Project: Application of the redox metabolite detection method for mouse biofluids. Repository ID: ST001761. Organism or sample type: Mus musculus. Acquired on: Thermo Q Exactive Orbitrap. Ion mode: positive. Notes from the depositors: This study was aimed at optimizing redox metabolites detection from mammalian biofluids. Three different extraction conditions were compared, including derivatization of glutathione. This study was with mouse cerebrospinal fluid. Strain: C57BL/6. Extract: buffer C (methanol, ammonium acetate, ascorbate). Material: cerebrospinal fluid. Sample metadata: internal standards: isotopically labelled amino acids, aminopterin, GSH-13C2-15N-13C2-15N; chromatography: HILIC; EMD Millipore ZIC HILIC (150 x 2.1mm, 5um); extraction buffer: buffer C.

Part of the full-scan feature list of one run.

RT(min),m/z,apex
15.33,128.953,7.9e5
15.43,74.096,1.7e6
15.46,128.953,8.4e5
15.48,119.085,1.5e5
15.58,139.018,1.2e5
15.66,143.040,1.9e5
15.71,128.953,8.2e5
15.73,114.091,4.8e5
15.76,74.096,2.3e6
15.76,139.123,3.8e5
15.76,101.071,1.2e5
15.81,119.085,1.5e5
15.86,139.123,2.7e5
16.08,114.091,4.6e5
16.11,74.096,2.1e6
16.11,139.123,3.7e5
16.18,114.091,4.5e5
16.51,74.096,2.1e6
16.69,128.953,7.3e5
16.71,114.091,4.8e5
16.76,139.123,4.2e5
16.79,128.953,6.7e5
17.17,128.953,6.7e5
17.22,114.091,4.9e5
17.24,139.123,3.4e5
17.32,128.953,6.3e5
17.42,128.953,6.4e5
17.67,128.953,6.7e5
17.69,198.001,1.9e5
17.87,139.123,3.7e5
17.94,143.040,3.3e5
18.05,273.960,1.2e5
18.12,114.091,4.9e5
18.15,128.953,7.8e5
18.17,197.017,1.5e5
18.30,164.103,4.3e5
18.30,139.123,3.5e5
18.35,165.087,5.7e5
18.40,114.091,5.0e5
18.40,139.123,3.1e5
18.47,128.953,9.9e5
18.52,374.903,1.8e5
18.52,274.944,1.3e5
18.60,165.087,9.7e5
18.60,114.091,4.8e5
18.70,128.953,1.3e6
18.75,165.087,9.7e5
18.87,296.925,2.2e5
18.90,136.950,1.2e5
18.93,144.927,1.5e5
18.95,114.091,4.8e5
18.95,202.921,2.3e5
19.00,139.123,3.4e5
19.03,128.953,4.4e6
19.03,218.949,1.5e5
19.05,308.885,1.4e5
19.08,180.964,1.8e5
19.10,114.091,5.3e5
19.23,128.953,1.5e7
19.35,519.839,1.3e5
19.40,119.085,2.1e5
19.40,581.837,1.8e5
19.40,665.819,1.7e5
19.40,561.828,1.5e5
19.40,687.801,1.4e5
19.40,729.792,1.3e5
19.40,813.774,1.3e5
19.40,749.801,1.3e5
19.40,886.765,1.2e5
19.43,550.837,1.3e5
19.45,135.101,6.1e5
19.48,667.792,1.3e5
19.50,541.819,2.4e5
19.53,486.838,1.3e6
19.53,530.828,5.3e5
19.53,592.802,5.0e5
19.53,720.774,3.4e5
19.53,764.737,3.0e5
19.53,698.764,2.1e5
19.53,499.827,2.0e5
19.53,826.738,1.9e5
19.53,656.801,1.8e5
19.53,603.819,1.5e5
19.53,711.755,1.4e5
19.53,623.828,1.4e5
19.53,678.769,1.3e5
19.53,709.783,1.2e5
19.55,570.846,3.4e5
19.55,464.882,2.7e5
19.55,594.801,1.6e5
19.55,632.846,1.5e5
19.55,696.819,1.4e5
19.58,548.865,1.3e5
19.60,114.091,6.8e5
19.60,354.894,2.6e5
19.60,738.811,1.7e5
19.60,234.077,1.7e5
19.60,157.083,1.6e5
19.63,128.953,4.7e7
19.63,274.910,8.0e6
19.63,168.946,4.8e6
19.63,208.938,1.0e6
19.63,252.928,6.7e5
19.63,314.902,6.3e5
19.63,658.773,6.0e5
19.63,420.866,2.7e5
19.63,605.791,2.0e5
19.63,526.883,1.7e5
19.65,234.917,1.0e7
19.65,380.874,2.5e6
19.65,446.845,2.1e6
19.65,552.810,1.3e6
19.65,424.863,8.3e5
19.65,296.917,6.6e5
19.65,508.846,5.0e5
19.65,358.892,4.5e5
19.65,592.828,4.1e5
19.65,698.791,3.5e5
19.65,128.957,3.2e5
19.65,760.792,1.8e5
19.65,718.801,1.6e5
19.65,212.935,1.2e5
19.68,340.881,3.9e6
19.68,318.899,1.2e6
19.68,402.881,8.1e5
19.68,614.810,4.8e5
19.68,486.864,3.4e5
19.68,128.948,3.1e5
19.68,822.792,1.7e5
19.68,380.899,1.7e5
19.68,398.884,1.5e5
19.68,906.775,1.3e5
19.70,128.960,1.7e5
19.73,74.096,1.9e6
19.73,128.958,3.1e5
19.78,114.091,5.8e5
19.78,636.792,4.6e5
19.78,676.809,3.3e5
19.78,654.828,2.8e5
19.78,782.774,2.2e5
19.78,128.949,2.2e5
19.78,742.756,1.7e5
19.78,634.819,1.6e5
19.78,844.774,1.5e5
19.78,583.810,1.5e5
19.78,466.841,1.5e5
19.78,791.792,1.4e5
19.78,771.783,1.4e5
19.78,707.810,1.3e5
19.78,802.783,1.3e5
19.78,625.786,1.3e5
19.78,833.784,1.2e5
19.78,645.810,1.2e5
19.78,780.801,1.2e5
19.80,804.757,2.5e5
19.83,128.949,2.8e5
19.93,128.949,1.5e5
20.03,114.091,4.9e5
20.16,144.927,1.0e6
20.18,356.855,1.9e5
20.21,114.091,5.0e5
20.21,396.848,1.7e5
20.23,290.884,3.2e5
20.26,184.920,2.0e5
20.28,250.891,4.0e5
20.31,144.927,1.6e6
20.36,160.901,6.4e5
20.38,266.865,2.3e5
20.41,306.858,1.3e5
20.46,114.091,4.8e5
20.46,200.894,1.4e5
20.48,160.901,7.9e5
20.48,176.875,1.6e5
20.53,139.123,3.3e5
20.61,144.927,1.2e6
20.61,160.901,7.2e5
20.66,139.123,3.8e5
20.66,250.051,1.8e5
20.68,74.096,1.5e6
